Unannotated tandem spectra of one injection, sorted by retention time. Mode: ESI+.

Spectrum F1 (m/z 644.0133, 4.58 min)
| M/Z | Relative intensity |
| --- | --- |
| 150.0691 | 8 |
| 165.0901 | 9 |
| 191.0850 | 8 |
| 191.1323 | 8 |
| 261.0326 | 8 |
| 277.0153 | 8 |
| 278.1668 | 9 |
| 289.0358 | 9 |
| 373.9170 | 8 |
| 405.2621 | 8 |
| 555.2785 | 9 |
| 622.0130 | 8 |
| 623.7546 | 10 |
| 644.0102 | 100 |

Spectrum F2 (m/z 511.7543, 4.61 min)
| M/Z | Relative intensity |
| --- | --- |
| 119.0874 | 5 |
| 185.0127 | 5 |
| 201.1633 | 6 |
| 279.0372 | 10 |
| 280.0636 | 6 |
| 335.0314 | 5 |
| 481.0914 | 18 |
| 491.2389 | 13 |
| 491.7382 | 6 |
| 500.2465 | 100 |
| 500.7481 | 37 |
| 501.2494 | 11 |
| 501.7543 | 9 |
| 511.7566 | 8 |

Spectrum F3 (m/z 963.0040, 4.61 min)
| M/Z | Relative intensity |
| --- | --- |
| 85.0282 | 13 |
| 331.0967 | 46 |
| 379.0794 | 10 |
| 415.1226 | 17 |
| 427.1210 | 21 |
| 445.1290 | 39 |
| 446.1317 | 11 |
| 481.3723 | 13 |
| 489.1149 | 16 |
| 500.2492 | 10 |
| 507.1331 | 100 |
| 508.1328 | 19 |
| 525.1478 | 12 |
| 963.0071 | 30 |

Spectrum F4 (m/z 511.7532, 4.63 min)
| M/Z | Relative intensity |
| --- | --- |
| 149.1304 | 8 |
| 161.1326 | 8 |
| 219.0170 | 8 |
| 261.0251 | 7 |
| 275.0115 | 8 |
| 279.0423 | 11 |
| 280.0735 | 7 |
| 425.0912 | 18 |
| 481.0909 | 30 |
| 491.2346 | 7 |
| 500.2481 | 99 |
| 500.7505 | 100 |
| 501.2519 | 18 |
| 511.7536 | 7 |

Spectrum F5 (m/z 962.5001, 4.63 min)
| M/Z | Relative intensity |
| --- | --- |
| 147.1152 | 10 |
| 331.0994 | 45 |
| 332.1013 | 10 |
| 379.0831 | 11 |
| 415.1071 | 8 |
| 427.1200 | 14 |
| 445.1380 | 26 |
| 463.1404 | 9 |
| 507.1303 | 100 |
| 508.1341 | 28 |
| 509.1290 | 13 |
| 657.3988 | 9 |
| 833.7468 | 11 |
| 962.4919 | 16 |

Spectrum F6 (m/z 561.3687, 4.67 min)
| M/Z | Relative intensity |
| --- | --- |
| 76.0334 | 55 |
| 121.0921 | 50 |
| 163.0272 | 45 |
| 166.1356 | 50 |
| 193.1255 | 47 |
| 240.1145 | 47 |
| 275.1490 | 56 |
| 367.3262 | 100 |
| 371.2617 | 53 |
| 448.1181 | 53 |
| 467.9688 | 50 |
| 505.3008 | 47 |
| 542.3190 | 48 |
| 556.6669 | 47 |

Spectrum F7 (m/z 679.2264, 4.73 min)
| M/Z | Relative intensity |
| --- | --- |
| 337.1038 | 42 |
| 338.1079 | 11 |
| 365.1335 | 100 |
| 366.1377 | 28 |

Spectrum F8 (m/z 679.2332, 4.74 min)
| M/Z | Relative intensity |
| --- | --- |
| 337.1041 | 34 |
| 365.0904 | 5 |
| 365.1353 | 100 |
| 366.1407 | 19 |

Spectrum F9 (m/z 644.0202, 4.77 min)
| M/Z | Relative intensity |
| --- | --- |
| 211.0731 | 72 |
| 253.0910 | 67 |
| 266.0890 | 75 |
| 313.0949 | 77 |
| 337.1057 | 90 |
| 338.1045 | 75 |
| 367.2982 | 70 |
| 387.9443 | 80 |
| 474.9609 | 65 |
| 488.2852 | 72 |
| 491.2463 | 80 |
| 638.7139 | 75 |
| 641.0143 | 100 |
| 641.3136 | 70 |

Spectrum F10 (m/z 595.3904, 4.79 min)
| M/Z | Relative intensity |
| --- | --- |
| 106.0386 | 14 |
| 141.0158 | 38 |
| 159.0309 | 12 |
| 177.1627 | 16 |
| 253.2025 | 14 |
| 337.0994 | 14 |
| 365.3162 | 19 |
| 383.3303 | 100 |
| 384.3299 | 39 |
| 399.3298 | 18 |
| 401.3380 | 17 |
| 402.3322 | 15 |
| 559.3626 | 17 |
| 560.3661 | 14 |

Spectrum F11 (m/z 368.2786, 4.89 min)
| M/Z | Relative intensity |
| --- | --- |
| 85.0275 | 30 |
| 138.1353 | 8 |
| 162.0079 | 8 |
| 168.0446 | 7 |
| 210.9183 | 7 |
| 259.1461 | 8 |
| 277.0775 | 7 |
| 335.8339 | 7 |
| 336.7728 | 10 |
| 348.7608 | 10 |
| 348.8687 | 7 |
| 366.0955 | 16 |
| 366.1384 | 100 |
| 368.2758 | 59 |

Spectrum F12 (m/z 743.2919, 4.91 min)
| M/Z | Relative intensity |
| --- | --- |
| 212.0964 | 6 |
| 212.1300 | 9 |
| 218.0672 | 6 |
| 226.1084 | 8 |
| 241.1317 | 14 |
| 257.1245 | 7 |
| 299.1385 | 100 |
| 300.1403 | 27 |
| 369.1423 | 9 |
| 457.1533 | 31 |
| 458.1764 | 14 |
| 461.1896 | 35 |
| 585.2701 | 9 |
| 743.2997 | 64 |

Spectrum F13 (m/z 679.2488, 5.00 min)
| M/Z | Relative intensity |
| --- | --- |
| 337.1041 | 58 |
| 338.0788 | 4 |
| 338.1122 | 11 |
| 365.1344 | 100 |
| 366.1412 | 33 |
| 367.1426 | 7 |

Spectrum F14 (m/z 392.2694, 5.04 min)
| M/Z | Relative intensity |
| --- | --- |
| 91.0556 | 55 |
| 121.0976 | 60 |
| 149.0320 | 55 |
| 175.0358 | 66 |
| 195.1228 | 100 |
| 237.1469 | 57 |
| 243.0905 | 62 |
| 284.9525 | 52 |
| 288.7159 | 52 |
| 337.1039 | 67 |
| 348.9946 | 60 |
| 360.2419 | 59 |
| 378.3152 | 69 |
| 390.2609 | 64 |

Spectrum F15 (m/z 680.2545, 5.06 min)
| M/Z | Relative intensity |
| --- | --- |
| 337.1043 | 55 |
| 365.1363 | 100 |
| 366.1368 | 27 |
| 367.1458 | 6 |

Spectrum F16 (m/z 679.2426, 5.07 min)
| M/Z | Relative intensity |
| --- | --- |
| 337.1040 | 48 |
| 338.1066 | 7 |
| 365.1365 | 100 |
| 366.1377 | 18 |

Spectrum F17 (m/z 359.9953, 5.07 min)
| M/Z | Relative intensity |
| --- | --- |
| 99.9826 | 6 |
| 105.0339 | 11 |
| 109.1020 | 5 |
| 127.0066 | 5 |
| 130.9892 | 5 |
| 163.0756 | 100 |
| 240.0476 | 5 |
| 258.9275 | 7 |
| 262.1136 | 8 |
| 271.1053 | 9 |
| 293.1341 | 11 |
| 334.1445 | 5 |
| 339.0364 | 5 |
| 343.1141 | 7 |

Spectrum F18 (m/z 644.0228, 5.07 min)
| M/Z | Relative intensity |
| --- | --- |
| 149.0600 | 70 |
| 232.0500 | 75 |
| 292.9960 | 100 |
| 300.0206 | 57 |
| 304.0089 | 59 |
| 334.0956 | 98 |
| 337.1042 | 77 |
| 436.8903 | 57 |
| 491.9836 | 68 |
| 533.2402 | 70 |
| 556.3442 | 59 |
| 575.9395 | 57 |
| 641.5035 | 89 |
| 642.3593 | 77 |

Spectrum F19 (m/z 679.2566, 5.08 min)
| M/Z | Relative intensity |
| --- | --- |
| 337.1039 | 45 |
| 338.1062 | 9 |
| 365.1361 | 100 |
| 366.1393 | 17 |

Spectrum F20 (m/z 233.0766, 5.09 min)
| M/Z | Relative intensity |
| --- | --- |
| 89.0562 | 7 |
| 95.0488 | 8 |
| 135.0932 | 10 |
| 161.0764 | 9 |
| 163.0674 | 7 |
| 170.9994 | 8 |
| 175.0361 | 7 |
| 178.9992 | 7 |
| 183.0024 | 6 |
| 189.1238 | 7 |
| 191.0436 | 6 |
| 192.0691 | 8 |
| 215.0424 | 9 |
| 233.0750 | 100 |

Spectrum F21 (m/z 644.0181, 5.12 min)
| M/Z | Relative intensity |
| --- | --- |
| 149.0592 | 13 |
| 157.2040 | 8 |
| 167.0714 | 8 |
| 194.0863 | 9 |
| 332.1404 | 9 |
| 337.1084 | 9 |
| 339.1220 | 8 |
| 340.0882 | 8 |
| 353.2298 | 8 |
| 365.1321 | 9 |
| 456.1631 | 8 |
| 523.1675 | 9 |
| 592.9687 | 8 |
| 644.0151 | 100 |

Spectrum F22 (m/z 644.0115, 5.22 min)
| M/Z | Relative intensity |
| --- | --- |
| 165.0953 | 10 |
| 285.8794 | 7 |
| 327.1218 | 7 |
| 361.0308 | 8 |
| 436.0904 | 8 |
| 540.4048 | 9 |
| 580.1918 | 8 |
| 583.1566 | 8 |
| 599.2698 | 9 |
| 602.0377 | 7 |
| 605.2381 | 7 |
| 632.1915 | 8 |
| 642.3867 | 8 |
| 644.0110 | 100 |

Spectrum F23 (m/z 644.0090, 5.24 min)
| M/Z | Relative intensity |
| --- | --- |
| 97.0664 | 8 |
| 150.0639 | 10 |
| 190.1090 | 8 |
| 205.0863 | 7 |
| 247.0373 | 7 |
| 251.0578 | 8 |
| 299.1420 | 10 |
| 313.9790 | 8 |
| 322.6980 | 10 |
| 423.2079 | 8 |
| 521.2578 | 11 |
| 626.4035 | 9 |
| 641.0088 | 13 |
| 644.0112 | 100 |

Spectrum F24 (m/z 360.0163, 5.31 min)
| M/Z | Relative intensity |
| --- | --- |
| 83.0869 | 5 |
| 85.0253 | 13 |
| 86.0958 | 4 |
| 105.0319 | 10 |
| 113.0938 | 4 |
| 139.0501 | 6 |
| 162.8559 | 6 |
| 163.0737 | 100 |
| 164.0814 | 8 |
| 166.0846 | 4 |
| 299.2236 | 5 |
| 300.2507 | 5 |
| 358.2515 | 6 |
| 358.2892 | 22 |

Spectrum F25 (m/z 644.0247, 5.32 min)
| M/Z | Relative intensity |
| --- | --- |
| 138.1417 | 8 |
| 159.1200 | 8 |
| 165.0877 | 17 |
| 177.0546 | 8 |
| 252.0567 | 8 |
| 298.1015 | 10 |
| 299.1380 | 8 |
| 332.0556 | 8 |
| 337.1069 | 19 |
| 365.1338 | 8 |
| 433.1992 | 9 |
| 467.3262 | 12 |
| 623.0226 | 12 |
| 644.0184 | 100 |

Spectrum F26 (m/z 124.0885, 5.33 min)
| M/Z | Relative intensity |
| --- | --- |
| 108.0404 | 5 |
| 109.0566 | 4 |
| 124.0863 | 100 |

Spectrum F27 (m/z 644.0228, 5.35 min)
| M/Z | Relative intensity |
| --- | --- |
| 138.0303 | 92 |
| 181.0855 | 100 |
| 191.1083 | 78 |
| 236.9784 | 62 |
| 285.0628 | 62 |
| 337.0827 | 68 |
| 362.9265 | 65 |
| 365.1338 | 73 |
| 448.9155 | 86 |
| 466.0052 | 73 |
| 501.1583 | 78 |
| 526.8910 | 65 |
| 557.2478 | 84 |
| 605.2181 | 70 |

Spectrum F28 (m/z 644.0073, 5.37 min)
| M/Z | Relative intensity |
| --- | --- |
| 118.9758 | 8 |
| 185.0293 | 9 |
| 305.1767 | 7 |
| 337.0869 | 13 |
| 380.9867 | 8 |
| 429.2586 | 9 |
| 438.1711 | 7 |
| 497.1457 | 9 |
| 500.2614 | 9 |
| 508.2413 | 10 |
| 558.0713 | 7 |
| 640.9953 | 7 |
| 642.2985 | 10 |
| 644.0099 | 100 |

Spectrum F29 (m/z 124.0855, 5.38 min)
| M/Z | Relative intensity |
| --- | --- |
| 83.0585 | 4 |
| 97.0625 | 3 |
| 122.0989 | 4 |
| 124.0867 | 100 |

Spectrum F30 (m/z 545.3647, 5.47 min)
| M/Z | Relative intensity |
| --- | --- |
| 104.1081 | 8 |
| 162.1124 | 10 |
| 164.0896 | 7 |
| 165.0860 | 7 |
| 247.0769 | 7 |
| 302.8145 | 8 |
| 337.1060 | 53 |
| 338.1061 | 10 |
| 369.1396 | 8 |
| 438.9240 | 9 |
| 462.1753 | 8 |
| 525.9896 | 9 |
| 543.2492 | 9 |
| 545.3686 | 100 |

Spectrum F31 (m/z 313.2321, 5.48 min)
| M/Z | Relative intensity |
| --- | --- |
| 105.0336 | 12 |
| 149.0592 | 100 |
| 313.2358 | 16 |

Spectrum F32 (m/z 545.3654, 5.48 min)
| M/Z | Relative intensity |
| --- | --- |
| 105.0310 | 8 |
| 137.0571 | 10 |
| 162.1145 | 19 |
| 226.0167 | 10 |
| 227.1110 | 10 |
| 233.0744 | 20 |
| 254.2126 | 8 |
| 263.0549 | 11 |
| 296.1191 | 12 |
| 337.1049 | 37 |
| 338.1143 | 18 |
| 436.0506 | 8 |
| 475.2929 | 11 |
| 545.3642 | 100 |

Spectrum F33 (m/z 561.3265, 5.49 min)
| M/Z | Relative intensity |
| --- | --- |
| 144.0788 | 10 |
| 145.0767 | 10 |
| 195.1194 | 12 |
| 208.0202 | 10 |
| 215.0309 | 16 |
| 234.0528 | 11 |
| 337.2258 | 10 |
| 338.0992 | 12 |
| 372.4108 | 12 |
| 388.1033 | 15 |
| 466.9487 | 10 |
| 498.1182 | 12 |
| 553.8697 | 14 |
| 561.3265 | 100 |

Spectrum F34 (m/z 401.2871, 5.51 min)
| M/Z | Relative intensity |
| --- | --- |
| 83.0863 | 9 |
| 133.9753 | 10 |
| 149.0569 | 16 |
| 160.0057 | 11 |
| 197.0090 | 12 |
| 203.1847 | 12 |
| 212.9091 | 12 |
| 259.0208 | 9 |
| 345.9857 | 10 |
| 356.0163 | 13 |
| 367.0015 | 11 |
| 384.1917 | 12 |
| 399.3125 | 35 |
| 401.2872 | 100 |

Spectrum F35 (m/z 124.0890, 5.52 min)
| M/Z | Relative intensity |
| --- | --- |
| 83.0563 | 3 |
| 102.0318 | 4 |
| 107.0588 | 4 |
| 113.9636 | 2 |
| 117.9571 | 3 |
| 124.0871 | 100 |

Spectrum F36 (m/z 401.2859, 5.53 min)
| M/Z | Relative intensity |
| --- | --- |
| 74.9336 | 5 |
| 121.0236 | 5 |
| 133.9712 | 6 |
| 134.9672 | 5 |
| 151.9781 | 5 |
| 229.9220 | 7 |
| 299.1390 | 13 |
| 346.9840 | 5 |
| 367.0091 | 8 |
| 376.9915 | 5 |
| 387.0105 | 6 |
| 399.0773 | 7 |
| 399.3113 | 16 |
| 401.2867 | 100 |

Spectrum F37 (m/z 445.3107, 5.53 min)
| M/Z | Relative intensity |
| --- | --- |
| 85.0999 | 9 |
| 107.0838 | 10 |
| 190.0670 | 9 |
| 249.0471 | 8 |
| 259.0319 | 9 |
| 285.0635 | 17 |
| 289.9404 | 9 |
| 383.0246 | 10 |
| 389.1702 | 9 |
| 393.2221 | 13 |
| 402.0733 | 9 |
| 443.3322 | 15 |
| 443.8061 | 8 |
| 445.3156 | 100 |

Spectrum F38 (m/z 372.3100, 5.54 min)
| M/Z | Relative intensity |
| --- | --- |
| 85.0279 | 81 |
| 149.0599 | 26 |
| 198.9190 | 14 |
| 247.9345 | 24 |
| 270.9431 | 15 |
| 288.9855 | 15 |
| 292.8658 | 15 |
| 297.9959 | 15 |
| 339.0046 | 36 |
| 339.7404 | 24 |
| 348.9985 | 28 |
| 363.9486 | 15 |
| 370.3101 | 28 |
| 372.3076 | 100 |

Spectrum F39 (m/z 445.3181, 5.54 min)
| M/Z | Relative intensity |
| --- | --- |
| 99.9137 | 67 |
| 226.1080 | 69 |
| 233.0797 | 64 |
| 245.0317 | 98 |
| 249.0040 | 62 |
| 287.0981 | 69 |
| 289.0458 | 62 |
| 298.9801 | 74 |
| 311.1912 | 67 |
| 337.0960 | 86 |
| 341.0213 | 64 |
| 346.9299 | 79 |
| 410.2172 | 76 |
| 443.2959 | 100 |

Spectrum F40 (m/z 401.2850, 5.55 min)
| M/Z | Relative intensity |
| --- | --- |
| 144.9707 | 7 |
| 171.1380 | 7 |
| 179.0015 | 8 |
| 184.0513 | 9 |
| 247.9371 | 8 |
| 299.1459 | 8 |
| 356.3463 | 7 |
| 367.0049 | 7 |
| 378.0062 | 10 |
| 399.0768 | 15 |
| 399.2339 | 8 |
| 399.2678 | 7 |
| 399.3044 | 28 |
| 401.2898 | 100 |

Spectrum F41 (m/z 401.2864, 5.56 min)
| M/Z | Relative intensity |
| --- | --- |
| 99.9993 | 8 |
| 113.9621 | 8 |
| 133.9721 | 14 |
| 159.9724 | 8 |
| 163.0738 | 15 |
| 179.0044 | 11 |
| 187.0256 | 10 |
| 285.0681 | 12 |
| 325.9859 | 15 |
| 366.9946 | 13 |
| 376.9981 | 12 |
| 399.2488 | 9 |
| 399.3093 | 35 |
| 401.2881 | 100 |

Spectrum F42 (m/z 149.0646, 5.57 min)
| M/Z | Relative intensity |
| --- | --- |
| 91.0600 | 8 |
| 105.0336 | 100 |
| 120.9943 | 10 |
| 121.0270 | 8 |
| 130.0824 | 6 |
| 132.0084 | 9 |

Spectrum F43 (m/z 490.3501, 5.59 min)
| M/Z | Relative intensity |
| --- | --- |
| 96.9379 | 9 |
| 179.0041 | 17 |
| 184.0730 | 9 |
| 197.0123 | 11 |
| 267.0501 | 12 |
| 293.0195 | 11 |
| 334.0727 | 10 |
| 372.2706 | 10 |
| 393.0539 | 11 |
| 455.1339 | 11 |
| 487.2740 | 10 |
| 487.5589 | 25 |
| 488.2677 | 9 |
| 490.3483 | 100 |

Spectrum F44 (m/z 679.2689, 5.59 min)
| M/Z | Relative intensity |
| --- | --- |
| 337.1042 | 46 |
| 338.1081 | 10 |
| 365.1371 | 100 |
| 366.1382 | 20 |

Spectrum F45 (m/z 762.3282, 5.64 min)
| M/Z | Relative intensity |
| --- | --- |
| 241.1342 | 9 |
| 299.1382 | 100 |
| 300.1405 | 15 |
| 475.1148 | 9 |
| 475.1690 | 54 |
| 476.1765 | 11 |
| 477.1697 | 7 |

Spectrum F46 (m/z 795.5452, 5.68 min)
| M/Z | Relative intensity |
| --- | --- |
| 106.0342 | 4 |
| 203.0176 | 4 |
| 227.1230 | 4 |
| 233.1822 | 5 |
| 302.8594 | 5 |
| 325.9310 | 4 |
| 355.0968 | 7 |
| 406.4856 | 5 |
| 458.0049 | 4 |
| 476.0070 | 4 |
| 479.3098 | 4 |
| 641.2240 | 9 |
| 739.2155 | 4 |
| 795.5378 | 100 |

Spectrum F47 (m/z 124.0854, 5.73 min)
| M/Z | Relative intensity |
| --- | --- |
| 83.0534 | 3 |
| 84.9503 | 2 |
| 107.0580 | 2 |
| 124.0869 | 100 |

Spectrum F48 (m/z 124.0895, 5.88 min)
| M/Z | Relative intensity |
| --- | --- |
| 105.0682 | 2 |
| 107.0604 | 6 |
| 124.0869 | 100 |

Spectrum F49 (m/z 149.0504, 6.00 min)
| M/Z | Relative intensity |
| --- | --- |
| 104.9998 | 18 |
| 105.0343 | 100 |
| 106.0308 | 13 |
| 107.0863 | 8 |
| 123.9600 | 12 |
| 138.0394 | 15 |

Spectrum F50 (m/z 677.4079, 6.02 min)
| M/Z | Relative intensity |
| --- | --- |
| 337.1031 | 65 |
| 338.1038 | 7 |
| 365.1360 | 100 |
| 366.1417 | 23 |
| 677.4094 | 24 |

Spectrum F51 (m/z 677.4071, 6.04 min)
| M/Z | Relative intensity |
| --- | --- |
| 337.1060 | 54 |
| 338.1096 | 9 |
| 365.1346 | 100 |
| 366.1391 | 27 |
| 677.4102 | 23 |

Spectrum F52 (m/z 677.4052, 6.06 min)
| M/Z | Relative intensity |
| --- | --- |
| 337.1015 | 56 |
| 338.1115 | 9 |
| 365.1374 | 100 |
| 366.1362 | 12 |
| 417.2203 | 4 |
| 677.4083 | 13 |

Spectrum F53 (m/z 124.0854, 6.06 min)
| M/Z | Relative intensity |
| --- | --- |
| 83.0608 | 5 |
| 106.0643 | 4 |
| 113.9615 | 3 |
| 124.0872 | 100 |

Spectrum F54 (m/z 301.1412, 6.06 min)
| M/Z | Relative intensity |
| --- | --- |
| 86.0975 | 6 |
| 145.8237 | 5 |
| 176.9365 | 6 |
| 178.1404 | 9 |
| 215.0193 | 5 |
| 231.0540 | 5 |
| 237.1789 | 5 |
| 249.0588 | 5 |
| 251.0558 | 7 |
| 254.1453 | 4 |
| 265.1693 | 4 |
| 282.2762 | 15 |
| 299.1540 | 5 |
| 301.1380 | 100 |

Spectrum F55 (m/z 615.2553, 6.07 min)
| M/Z | Relative intensity |
| --- | --- |
| 104.1075 | 8 |
| 127.0429 | 6 |
| 194.9698 | 6 |
| 222.9608 | 6 |
| 227.9281 | 5 |
| 241.9480 | 8 |
| 243.9412 | 7 |
| 269.9347 | 6 |
| 287.9507 | 15 |
| 290.0100 | 5 |
| 331.9542 | 6 |
| 337.1035 | 100 |
| 338.1121 | 23 |
| 393.9740 | 7 |

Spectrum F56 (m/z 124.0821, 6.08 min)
| M/Z | Relative intensity |
| --- | --- |
| 83.0623 | 5 |
| 84.0463 | 4 |
| 84.9600 | 4 |
| 99.9474 | 6 |
| 107.0606 | 5 |
| 114.9628 | 5 |
| 124.0859 | 100 |

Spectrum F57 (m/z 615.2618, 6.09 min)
| M/Z | Relative intensity |
| --- | --- |
| 208.1296 | 10 |
| 212.9116 | 20 |
| 245.9362 | 19 |
| 246.9209 | 16 |
| 269.9313 | 11 |
| 287.9481 | 13 |
| 298.2030 | 9 |
| 335.0762 | 11 |
| 337.1044 | 100 |
| 338.1077 | 21 |
| 349.9656 | 11 |
| 366.1776 | 9 |
| 456.2031 | 9 |
| 559.3071 | 10 |

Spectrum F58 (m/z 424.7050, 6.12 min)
| M/Z | Relative intensity |
| --- | --- |
| 85.0299 | 100 |
| 86.0994 | 19 |
| 87.0457 | 16 |
| 176.0312 | 16 |
| 180.9881 | 16 |
| 219.0951 | 17 |
| 223.0400 | 16 |
| 233.0739 | 17 |
| 251.0959 | 16 |
| 257.1415 | 17 |
| 303.0122 | 17 |
| 331.2149 | 22 |
| 365.1342 | 36 |
| 401.0118 | 20 |

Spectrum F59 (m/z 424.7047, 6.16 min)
| M/Z | Relative intensity |
| --- | --- |
| 85.0283 | 67 |
| 104.1038 | 22 |
| 144.1004 | 30 |
| 149.0630 | 17 |
| 158.0317 | 22 |
| 163.1505 | 22 |
| 180.9901 | 48 |
| 219.0260 | 17 |
| 263.2270 | 19 |
| 307.2071 | 25 |
| 356.2157 | 17 |
| 379.2929 | 17 |
| 422.3184 | 28 |
| 424.7041 | 100 |

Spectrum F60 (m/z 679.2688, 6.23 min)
| M/Z | Relative intensity |
| --- | --- |
| 337.1041 | 50 |
| 338.1094 | 6 |
| 365.1349 | 100 |
| 366.1376 | 19 |

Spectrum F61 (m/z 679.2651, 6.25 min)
| M/Z | Relative intensity |
| --- | --- |
| 337.1039 | 60 |
| 338.1098 | 9 |
| 365.1351 | 100 |
| 366.1388 | 27 |

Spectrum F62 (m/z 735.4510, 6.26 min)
| M/Z | Relative intensity |
| --- | --- |
| 87.1010 | 11 |
| 116.1080 | 9 |
| 140.0641 | 13 |
| 161.1161 | 9 |
| 177.0555 | 10 |
| 281.9393 | 9 |
| 341.0992 | 11 |
| 527.0835 | 9 |
| 631.4084 | 10 |
| 689.4378 | 26 |
| 690.4555 | 9 |
| 704.4313 | 10 |
| 718.5142 | 9 |
| 735.4549 | 100 |

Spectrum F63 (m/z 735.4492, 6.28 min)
| M/Z | Relative intensity |
| --- | --- |
| 232.0498 | 8 |
| 241.1012 | 9 |
| 288.9005 | 8 |
| 380.6578 | 9 |
| 390.7395 | 11 |
| 417.2837 | 8 |
| 473.1857 | 8 |
| 502.5444 | 8 |
| 518.3367 | 14 |
| 593.1229 | 12 |
| 686.1667 | 9 |
| 689.4338 | 15 |
| 717.2205 | 8 |
| 735.4471 | 100 |

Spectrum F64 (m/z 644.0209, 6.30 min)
| M/Z | Relative intensity |
| --- | --- |
| 129.1113 | 54 |
| 148.0061 | 54 |
| 244.1166 | 62 |
| 289.1642 | 75 |
| 337.1043 | 67 |
| 345.2411 | 92 |
| 366.1298 | 63 |
| 381.1163 | 56 |
| 446.2790 | 62 |
| 499.8737 | 60 |
| 578.1601 | 100 |
| 605.1050 | 62 |
| 621.7887 | 69 |
| 638.8320 | 56 |

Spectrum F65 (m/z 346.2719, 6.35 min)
| M/Z | Relative intensity |
| --- | --- |
| 77.0078 | 11 |
| 105.0338 | 14 |
| 106.0368 | 9 |
| 151.1000 | 11 |
| 163.0531 | 9 |
| 163.0742 | 17 |
| 164.0499 | 10 |
| 164.0791 | 16 |
| 209.1519 | 10 |
| 221.0306 | 10 |
| 285.2075 | 9 |
| 301.1946 | 11 |
| 322.1427 | 9 |
| 346.2688 | 100 |

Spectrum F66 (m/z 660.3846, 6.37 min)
| M/Z | Relative intensity |
| --- | --- |
| 80.9435 | 9 |
| 182.9712 | 9 |
| 184.0778 | 14 |
| 230.1590 | 9 |
| 304.0939 | 9 |
| 337.1009 | 100 |
| 338.1081 | 36 |
| 339.0272 | 9 |
| 339.1133 | 13 |
| 346.2772 | 13 |
| 371.1594 | 10 |
| 411.2210 | 9 |
| 483.3559 | 12 |
| 491.8137 | 10 |

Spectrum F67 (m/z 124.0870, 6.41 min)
| M/Z | Relative intensity |
| --- | --- |
| 122.0157 | 3 |
| 124.0873 | 100 |

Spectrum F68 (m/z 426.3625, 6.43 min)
| M/Z | Relative intensity |
| --- | --- |
| 85.0289 | 35 |
| 97.0627 | 7 |
| 97.0997 | 10 |
| 135.1208 | 9 |
| 167.0584 | 7 |
| 198.9948 | 7 |
| 199.1258 | 8 |
| 252.2612 | 7 |
| 265.2554 | 7 |
| 348.1233 | 10 |
| 371.1986 | 7 |
| 424.3452 | 32 |
| 424.7091 | 8 |
| 426.3613 | 100 |

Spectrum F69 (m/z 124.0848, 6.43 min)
| M/Z | Relative intensity |
| --- | --- |
| 83.0610 | 3 |
| 96.0553 | 2 |
| 107.0598 | 4 |
| 124.0863 | 100 |

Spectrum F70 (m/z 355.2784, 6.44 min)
| M/Z | Relative intensity |
| --- | --- |
| 77.0053 | 6 |
| 100.0386 | 6 |
| 115.0520 | 6 |
| 167.0198 | 6 |
| 194.9506 | 6 |
| 197.0092 | 6 |
| 211.1398 | 8 |
| 233.0919 | 6 |
| 274.9102 | 6 |
| 295.1619 | 7 |
| 305.1719 | 6 |
| 320.0488 | 8 |
| 331.2878 | 10 |
| 355.2814 | 100 |

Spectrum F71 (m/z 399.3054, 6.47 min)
| M/Z | Relative intensity |
| --- | --- |
| 81.0609 | 8 |
| 82.9473 | 7 |
| 85.0302 | 82 |
| 115.9625 | 13 |
| 144.0999 | 8 |
| 169.0175 | 8 |
| 187.0217 | 9 |
| 247.9267 | 9 |
| 264.1973 | 8 |
| 341.2616 | 9 |
| 346.9756 | 13 |
| 367.0001 | 18 |
| 376.9934 | 19 |
| 399.3054 | 100 |

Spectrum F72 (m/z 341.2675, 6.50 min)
| M/Z | Relative intensity |
| --- | --- |
| 105.0326 | 43 |
| 111.1173 | 6 |
| 120.0776 | 9 |
| 149.0712 | 11 |
| 163.0745 | 100 |
| 239.1079 | 7 |
| 280.0264 | 6 |
| 282.9455 | 6 |
| 291.0177 | 6 |
| 293.0158 | 6 |
| 322.1991 | 8 |
| 327.1663 | 6 |
| 339.1097 | 57 |
| 341.2652 | 86 |

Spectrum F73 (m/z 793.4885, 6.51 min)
| M/Z | Relative intensity |
| --- | --- |
| 87.0431 | 5 |
| 182.0867 | 5 |
| 226.9567 | 5 |
| 337.1061 | 21 |
| 338.1090 | 7 |
| 443.3480 | 6 |
| 452.0960 | 5 |
| 585.6263 | 5 |
| 647.4084 | 5 |
| 689.4368 | 8 |
| 719.7812 | 6 |
| 747.4583 | 10 |
| 789.5381 | 10 |
| 793.4980 | 100 |

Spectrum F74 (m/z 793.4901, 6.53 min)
| M/Z | Relative intensity |
| --- | --- |
| 140.0646 | 5 |
| 165.1050 | 5 |
| 168.0381 | 8 |
| 203.1301 | 5 |
| 211.9757 | 5 |
| 337.1146 | 5 |
| 421.2095 | 5 |
| 616.0804 | 6 |
| 650.3878 | 6 |
| 694.6075 | 8 |
| 707.9788 | 5 |
| 747.4910 | 7 |
| 790.5391 | 7 |
| 793.4932 | 100 |

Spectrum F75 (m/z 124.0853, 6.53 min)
| M/Z | Relative intensity |
| --- | --- |
| 107.0609 | 2 |
| 112.0368 | 2 |
| 115.9616 | 2 |
| 124.0861 | 100 |

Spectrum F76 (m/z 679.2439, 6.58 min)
| M/Z | Relative intensity |
| --- | --- |
| 337.1036 | 58 |
| 338.1081 | 16 |
| 365.1351 | 100 |
| 366.1371 | 24 |
| 367.1399 | 7 |

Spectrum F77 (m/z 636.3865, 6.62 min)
| M/Z | Relative intensity |
| --- | --- |
| 163.8099 | 8 |
| 217.0846 | 6 |
| 219.0387 | 6 |
| 259.9344 | 6 |
| 283.0106 | 7 |
| 292.0267 | 7 |
| 337.1022 | 100 |
| 338.1055 | 34 |
| 373.7834 | 9 |
| 401.0872 | 11 |
| 411.0448 | 7 |
| 474.9676 | 7 |
| 489.1171 | 8 |
| 502.2928 | 6 |

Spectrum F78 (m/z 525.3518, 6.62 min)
| M/Z | Relative intensity |
| --- | --- |
| 137.0880 | 14 |
| 157.0921 | 14 |
| 184.0722 | 100 |
| 222.9867 | 15 |
| 232.9535 | 16 |
| 233.1078 | 14 |
| 325.3198 | 14 |
| 334.0979 | 14 |
| 337.0980 | 14 |
| 504.3554 | 14 |
| 509.4242 | 27 |
| 522.3566 | 93 |
| 523.3594 | 38 |
| 525.3521 | 97 |

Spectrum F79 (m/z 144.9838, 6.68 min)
| M/Z | Relative intensity |
| --- | --- |
| 85.0409 | 5 |
| 121.9654 | 100 |
| 131.9591 | 10 |
| 144.9798 | 24 |

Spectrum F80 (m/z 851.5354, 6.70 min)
| M/Z | Relative intensity |
| --- | --- |
| 140.0685 | 6 |
| 233.0725 | 8 |
| 298.8830 | 6 |
| 312.7947 | 8 |
| 315.0174 | 7 |
| 357.2541 | 7 |
| 395.1573 | 7 |
| 627.2590 | 6 |
| 636.2292 | 6 |
| 688.1068 | 7 |
| 751.4357 | 6 |
| 752.9793 | 6 |
| 805.5262 | 14 |
| 851.5342 | 100 |

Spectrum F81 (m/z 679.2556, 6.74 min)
| M/Z | Relative intensity |
| --- | --- |
| 337.1057 | 41 |
| 338.1059 | 10 |
| 365.1370 | 100 |
| 366.1404 | 20 |

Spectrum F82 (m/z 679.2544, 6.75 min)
| M/Z | Relative intensity |
| --- | --- |
| 337.1035 | 36 |
| 338.1116 | 6 |
| 365.1358 | 100 |
| 366.1400 | 24 |

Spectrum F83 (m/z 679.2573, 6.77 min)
| M/Z | Relative intensity |
| --- | --- |
| 337.1022 | 54 |
| 338.1050 | 9 |
| 365.1364 | 100 |
| 366.1376 | 20 |

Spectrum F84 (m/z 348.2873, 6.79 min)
| M/Z | Relative intensity |
| --- | --- |
| 80.9531 | 13 |
| 107.9943 | 8 |
| 163.0799 | 9 |
| 173.1316 | 5 |
| 184.0755 | 6 |
| 198.9548 | 5 |
| 212.1988 | 6 |
| 245.0711 | 6 |
| 288.9214 | 5 |
| 300.0806 | 5 |
| 307.9473 | 8 |
| 333.1966 | 6 |
| 348.2899 | 100 |

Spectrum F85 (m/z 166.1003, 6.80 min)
| M/Z | Relative intensity |
| --- | --- |
| 84.9575 | 8 |
| 102.9701 | 6 |
| 107.0590 | 6 |
| 120.0786 | 6 |
| 123.0949 | 5 |
| 124.0868 | 55 |
| 125.0896 | 3 |
| 133.0670 | 4 |
| 144.0024 | 11 |
| 148.0827 | 8 |
| 149.0269 | 3 |
| 149.0770 | 9 |
| 166.0984 | 100 |

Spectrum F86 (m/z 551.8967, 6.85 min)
| M/Z | Relative intensity |
| --- | --- |
| 100.1138 | 30 |
| 113.1347 | 36 |
| 117.0903 | 100 |
| 125.0070 | 27 |
| 155.0076 | 65 |
| 175.1354 | 32 |
| 178.9999 | 30 |
| 182.1180 | 32 |
| 206.9251 | 36 |
| 242.2893 | 36 |
| 244.1656 | 36 |
| 309.2212 | 29 |
| 337.1040 | 45 |
| 347.2424 | 31 |

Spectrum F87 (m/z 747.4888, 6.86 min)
| M/Z | Relative intensity |
| --- | --- |
| 123.1163 | 8 |
| 140.0713 | 9 |
| 178.8971 | 10 |
| 267.0681 | 10 |
| 365.0754 | 12 |
| 427.8499 | 9 |
| 431.8597 | 9 |
| 438.2971 | 12 |
| 477.2183 | 10 |
| 507.7522 | 13 |
| 688.8799 | 9 |
| 703.0536 | 9 |
| 709.2247 | 10 |
| 747.4862 | 100 |

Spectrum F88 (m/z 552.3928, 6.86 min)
| M/Z | Relative intensity |
| --- | --- |
| 81.0297 | 41 |
| 90.9832 | 49 |
| 99.0456 | 38 |
| 104.1153 | 49 |
| 155.0115 | 41 |
| 184.0819 | 40 |
| 225.1229 | 42 |
| 303.2497 | 55 |
| 313.2777 | 47 |
| 337.1012 | 100 |
| 338.1093 | 56 |
| 339.2386 | 47 |
| 365.1259 | 52 |
| 552.3970 | 62 |

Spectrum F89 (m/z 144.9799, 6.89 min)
| M/Z | Relative intensity |
| --- | --- |
| 104.0459 | 5 |
| 121.9665 | 100 |
| 123.9627 | 6 |
| 131.9620 | 13 |
| 144.9803 | 28 |

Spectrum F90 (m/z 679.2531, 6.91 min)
| M/Z | Relative intensity |
| --- | --- |
| 337.1046 | 46 |
| 365.1353 | 100 |
| 366.1383 | 12 |

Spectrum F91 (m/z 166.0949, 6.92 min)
| M/Z | Relative intensity |
| --- | --- |
| 81.0428 | 5 |
| 84.0457 | 5 |
| 84.9587 | 8 |
| 120.9793 | 6 |
| 124.0861 | 100 |
| 147.9301 | 5 |
| 148.0840 | 12 |
| 149.0895 | 4 |
| 166.0981 | 72 |

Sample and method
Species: Homo sapiens
Acquired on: impact
Study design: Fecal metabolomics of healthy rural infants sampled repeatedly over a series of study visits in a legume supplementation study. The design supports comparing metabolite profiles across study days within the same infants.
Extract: ethanol-water (9:1)
Time: day 6
Method: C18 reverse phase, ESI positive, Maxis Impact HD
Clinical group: healthy
Material: feces
Title: Malawi Legume Study
Tags: Stool, metabolomics
